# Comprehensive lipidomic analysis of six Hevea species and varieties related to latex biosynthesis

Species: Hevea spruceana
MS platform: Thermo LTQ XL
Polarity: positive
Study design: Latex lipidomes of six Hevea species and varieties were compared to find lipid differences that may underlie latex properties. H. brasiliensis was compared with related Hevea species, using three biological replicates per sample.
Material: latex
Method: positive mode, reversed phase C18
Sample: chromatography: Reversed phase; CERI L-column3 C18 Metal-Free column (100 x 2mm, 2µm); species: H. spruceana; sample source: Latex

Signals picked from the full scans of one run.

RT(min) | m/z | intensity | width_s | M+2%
14.13 | 466.5 | 2.1e3 | 5 | -
14.14 | 1202.8 | 3.3e3 | 11 | -
14.14 | 639.2 | 2.7e3 | 12 | -
14.14 | 883.3 | 2.6e3 | 14 | -
14.14 | 717.2 | 2.3e3 | 6 | -
14.14 | 356.1 | 2.2e3 | 10 | -
14.17 | 341.1 | 6.7e3 | 3 | -
14.17 | 312.3 | 3.0e3 | 8 | -
14.22 | 419.3 | 2.0e3 | 10 | -
14.22 | 430.1 | 1.8e3 | 10 | -
14.24 | 341.1 | 5.9e3 | 30 | -
14.24 | 221.1 | 4.2e3 | 22 | -
14.24 | 281.1 | 3.4e3 | 27 | -
14.25 | 687.2 | 3.6e3 | 102 | -
14.28 | 762.3 | 3.2e3 | 64 | -
14.28 | 219.2 | 3.1e3 | 32 | -
14.28 | 297.1 | 2.5e3 | 33 | -
14.32 | 745.3 | 4.1e3 | 45 | -
14.32 | 519.2 | 3.2e3 | 162 | -
14.37 | 225.0 | 2.7e3 | 59 | -
14.44 | 656.4 | 7.8e3 | 16 | -
14.58 | 327.3 | 8.0e3 | 13 | -
14.58 | 1146.6 | 2.6e3 | 49 | -
14.62 | 487.3 | 2.0e3 | 11 | -
14.65 | 221.1 | 4.1e3 | 50 | -
14.65 | 331.2 | 3.2e3 | 65 | -
14.65 | 239.0 | 1.9e3 | 23 | -
14.68 | 612.5 | 4.5e3 | 6 | -
14.69 | 595.2 | 4.7e3 | 46 | -
14.69 | 532.3 | 2.8e3 | 31 | -
14.71 | 327.3 | 7.3e3 | 12 | -
14.71 | 639.2 | 2.8e3 | 50 | -
14.72 | 340.3 | 3.2e3 | 25 | -
14.72 | 349.2 | 2.2e3 | 18 | -
14.77 | 554.4 | 5.6e3 | 10 | -
14.77 | 441.3 | 3.0e3 | 46 | -
14.84 | 615.4 | 6.5e3 | 17 | -
14.91 | 371.1 | 8.3e3 | 101 | -
14.91 | 532.4 | 2.6e3 | 23 | -
14.98 | 297.1 | 3.1e3 | 24 | -
